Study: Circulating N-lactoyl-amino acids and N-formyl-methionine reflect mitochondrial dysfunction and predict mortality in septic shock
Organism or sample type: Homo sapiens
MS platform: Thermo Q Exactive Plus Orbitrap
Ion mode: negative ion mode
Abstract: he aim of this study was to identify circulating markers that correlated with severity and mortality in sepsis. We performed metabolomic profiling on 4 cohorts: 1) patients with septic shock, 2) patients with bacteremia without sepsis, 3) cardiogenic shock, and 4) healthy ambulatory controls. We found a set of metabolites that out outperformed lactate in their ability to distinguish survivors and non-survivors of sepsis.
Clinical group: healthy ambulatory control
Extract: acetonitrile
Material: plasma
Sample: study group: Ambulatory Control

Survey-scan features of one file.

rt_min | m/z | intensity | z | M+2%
14.30 | 156.057 | 3.3e4 | - | -
14.30 | 181.052 | 2.9e4 | - | -
14.32 | 227.005 | 4.8e5 | - | -
14.32 | 172.952 | 4.2e4 | - | -
14.32 | 92.975 | 3.3e4 | - | -
14.32 | 305.928 | 2.9e4 | - | -
14.34 | 141.031 | 3.6e4 | - | -
14.36 | 244.961 | 1.1e5 | - | -
14.38 | 115.040 | 1.6e5 | 1 | -
14.38 | 304.928 | 1.2e5 | - | -
14.38 | 285.990 | 7.0e4 | - | -
14.38 | 391.289 | 6.0e4 | 1 | -
14.38 | 172.950 | 4.7e4 | - | -
14.45 | 122.025 | 1.0e5 | - | -
14.47 | 118.918 | 1.7e5 | - | -
14.47 | 164.012 | 4.8e4 | - | -
14.47 | 328.985 | 3.8e4 | - | -
14.49 | 336.964 | 4.7e4 | - | -
14.49 | 189.090 | 2.9e4 | - | -
14.51 | 313.931 | 9.7e4 | - | -
14.51 | 167.021 | 7.2e4 | - | -
14.51 | 351.013 | 4.6e4 | - | -
14.54 | 262.955 | 6.7e4 | - | -
14.54 | 286.974 | 3.2e4 | - | -
14.56 | 74.025 | 6.2e4 | - | -
14.56 | 184.995 | 3.9e4 | - | -
14.58 | 196.984 | 3.2e4 | - | -
14.60 | 246.981 | 1.3e5 | - | -
14.65 | 135.030 | 4.6e4 | - | -
14.67 | 248.987 | 7.5e4 | - | -
14.67 | 314.929 | 5.4e4 | - | -
14.69 | 278.001 | 4.5e4 | - | -
14.76 | 236.953 | 1.1e5 | - | -
14.76 | 374.328 | 6.4e4 | 1 | -
14.78 | 288.909 | 1.3e5 | - | -
14.78 | 313.053 | 7.1e4 | - | -
14.78 | 74.025 | 5.8e4 | - | -
14.78 | 172.951 | 4.6e4 | - | -
14.78 | 276.943 | 4.5e4 | - | -
14.78 | 172.964 | 4.2e4 | - | -
14.78 | 214.969 | 3.0e4 | - | -
14.78 | 381.977 | 3.0e4 | - | -
14.80 | 252.925 | 4.6e4 | - | -
14.80 | 190.036 | 4.5e4 | - | -
14.80 | 234.914 | 3.1e4 | - | -
14.84 | 211.932 | 5.7e4 | - | -
14.84 | 312.899 | 4.2e4 | - | -
14.84 | 178.984 | 3.5e4 | - | -
14.86 | 173.958 | 6.8e5 | 1 | 4
14.86 | 336.899 | 4.4e5 | 1 | 13
14.86 | 310.902 | 3.5e5 | - | -
14.86 | 286.912 | 2.9e5 | - | -
14.86 | 292.892 | 2.6e5 | - | -
14.86 | 254.961 | 2.5e5 | - | -
14.86 | 256.962 | 1.3e5 | - | -
14.86 | 335.903 | 1.1e5 | - | -
14.86 | 199.007 | 1.1e5 | - | -
14.86 | 197.994 | 8.2e4 | - | -
14.86 | 348.935 | 7.1e4 | 1 | -
14.86 | 396.866 | 7.1e4 | - | -
14.86 | 370.869 | 6.4e4 | 1 | -
14.86 | 474.843 | 5.4e4 | 1 | -
14.86 | 293.891 | 4.7e4 | - | -
14.86 | 334.939 | 4.6e4 | - | -
14.86 | 294.889 | 3.7e4 | - | -
14.86 | 136.936 | 3.1e4 | - | -
14.89 | 119.017 | 6.1e5 | - | -
14.89 | 122.025 | 1.1e5 | - | -
14.89 | 311.902 | 6.7e4 | - | -
14.89 | 414.876 | 5.1e4 | 1 | -
14.91 | 73.030 | 5.6e5 | - | -
14.91 | 156.013 | 1.5e5 | - | -
14.91 | 221.031 | 8.7e4 | - | -
14.93 | 209.934 | 1.4e5 | - | -
14.93 | 156.944 | 6.2e4 | - | -
14.93 | 186.077 | 4.6e4 | - | -
14.93 | 257.016 | 4.2e4 | - | -
14.93 | 212.929 | 3.8e4 | - | -
14.93 | 145.051 | 2.9e4 | - | -
14.95 | 360.935 | 5.0e4 | - | -
14.95 | 287.912 | 4.7e4 | - | -
14.95 | 172.951 | 4.4e4 | - | -
14.95 | 310.141 | 3.3e4 | - | -
14.97 | 174.955 | 4.1e5 | - | -
14.97 | 102.038 | 8.7e4 | - | -
14.97 | 268.131 | 3.6e4 | - | -
14.97 | 417.906 | 3.5e4 | - | -
14.97 | 295.086 | 3.3e4 | - | -
15.00 | 210.932 | 5.7e5 | - | -
15.00 | 343.995 | 2.9e5 | 1 | -
15.00 | 418.902 | 1.1e5 | - | -
15.00 | 155.947 | 9.3e4 | - | -
15.00 | 74.025 | 6.3e4 | - | -
15.00 | 299.972 | 4.6e4 | - | -
15.00 | 172.952 | 3.9e4 | - | -
15.00 | 277.932 | 3.7e4 | - | -
15.00 | 240.871 | 3.5e4 | - | -
15.00 | 145.062 | 3.3e4 | - | -
15.02 | 258.921 | 4.4e5 | - | -
15.02 | 88.988 | 2.1e5 | - | -
15.02 | 300.968 | 1.5e5 | - | -
15.02 | 250.982 | 1.3e5 | - | -
15.02 | 252.979 | 5.9e4 | - | -
15.02 | 171.067 | 4.7e4 | - | -
15.02 | 142.051 | 3.8e4 | - | -
15.02 | 270.935 | 3.5e4 | - | -
15.02 | 137.996 | 3.1e4 | - | -
15.04 | 340.924 | 1.5e5 | 1 | 11
15.04 | 176.984 | 1.1e5 | - | -
15.04 | 204.971 | 1.1e5 | - | -
15.04 | 197.093 | 8.1e4 | - | -
15.04 | 220.945 | 6.4e4 | - | -
15.04 | 280.958 | 3.0e4 | - | -
15.06 | 257.925 | 1.1e5 | - | -
15.06 | 275.936 | 5.8e4 | - | -
15.06 | 339.928 | 5.1e4 | - | -
15.06 | 440.886 | 3.2e4 | - | -
15.06 | 98.045 | 2.9e4 | - | -
15.08 | 276.932 | 2.0e5 | - | -
15.08 | 144.067 | 5.5e4 | - | -
15.08 | 304.994 | 3.1e4 | - | -
15.08 | 356.899 | 3.0e4 | - | -
15.11 | 235.954 | 1.8e5 | - | -
15.11 | 180.952 | 5.1e4 | - | -
15.15 | 182.989 | 9.3e4 | - | -
15.15 | 259.921 | 7.8e4 | - | -
15.15 | 124.002 | 7.7e4 | - | -
15.15 | 164.978 | 4.9e4 | - | -
15.15 | 118.970 | 4.0e4 | - | -
15.15 | 380.906 | 3.6e4 | - | -
15.15 | 339.200 | 3.1e4 | - | -
15.17 | 325.185 | 4.8e4 | - | -
15.19 | 311.169 | 5.7e4 | - | -
15.19 | 260.918 | 4.3e4 | - | -
15.19 | 80.917 | 3.4e4 | - | -
15.22 | 239.060 | 8.4e4 | - | -
15.22 | 165.041 | 7.3e4 | - | -
15.24 | 313.079 | 4.5e4 | - | -
15.24 | 82.954 | 3.0e4 | - | -
15.26 | 98.950 | 3.9e4 | - | -
15.26 | 358.881 | 3.6e4 | - | -
15.26 | 197.958 | 3.4e4 | - | -
15.26 | 130.931 | 3.1e4 | - | -
15.28 | 97.041 | 5.7e5 | - | -
15.28 | 135.971 | 7.2e4 | - | -
15.28 | 116.934 | 4.3e4 | - | -
15.30 | 198.955 | 1.1e5 | - | -
15.30 | 222.991 | 8.3e4 | - | -
15.30 | 171.139 | 6.2e4 | - | -
15.30 | 267.091 | 4.7e4 | - | -
15.30 | 121.014 | 3.4e4 | - | -
15.30 | 118.005 | 3.4e4 | - | -
15.33 | 116.960 | 7.7e4 | - | -
15.33 | 194.940 | 5.9e4 | - | -
15.35 | 139.976 | 5.1e4 | - | -
15.35 | 188.966 | 2.9e4 | - | -
15.37 | 91.030 | 4.1e5 | - | -
15.37 | 114.936 | 8.8e4 | - | -
15.37 | 298.914 | 5.7e4 | - | -
15.37 | 227.202 | 3.5e4 | - | -
15.37 | 416.023 | 3.5e4 | - | -
15.37 | 215.015 | 3.5e4 | - | -
15.37 | 137.025 | 2.9e4 | - | -
15.39 | 76.970 | 3.6e5 | - | -
15.39 | 100.986 | 2.8e5 | - | -
15.39 | 143.108 | 1.5e5 | - | -
15.39 | 87.045 | 1.5e5 | - | -
15.39 | 116.973 | 1.0e5 | - | -
15.39 | 74.025 | 6.6e4 | - | -
15.39 | 77.015 | 6.1e4 | - | -
15.39 | 120.017 | 5.2e4 | - | -
15.39 | 92.928 | 4.5e4 | - | -
15.39 | 156.955 | 3.8e4 | - | -
15.39 | 242.104 | 3.1e4 | - | -
15.41 | 212.075 | 2.3e5 | - | -
15.41 | 283.265 | 2.2e5 | 1 | -
15.41 | 112.986 | 1.7e5 | - | -
15.41 | 95.981 | 1.4e5 | - | -
15.41 | 134.973 | 1.1e5 | - | -
15.41 | 84.009 | 1.1e5 | - | -
15.41 | 159.010 | 1.1e5 | - | -
15.41 | 191.108 | 9.2e4 | - | -
15.41 | 281.249 | 6.6e4 | 1 | -
15.41 | 204.914 | 6.5e4 | - | -
15.41 | 122.968 | 6.3e4 | - | -
15.41 | 74.962 | 5.5e4 | - | -
15.41 | 101.981 | 5.3e4 | - | -
15.41 | 188.940 | 5.2e4 | - | -
15.41 | 119.947 | 4.8e4 | - | -
15.41 | 330.919 | 4.5e4 | - | -
15.41 | 162.960 | 4.5e4 | - | -
15.41 | 144.976 | 4.1e4 | - | -
15.41 | 233.155 | 3.6e4 | - | -
15.41 | 94.005 | 3.6e4 | - | -
15.41 | 110.000 | 3.6e4 | - | -
15.41 | 158.912 | 3.4e4 | - | -
15.41 | 316.880 | 3.3e4 | - | -
15.41 | 241.120 | 3.1e4 | - | -
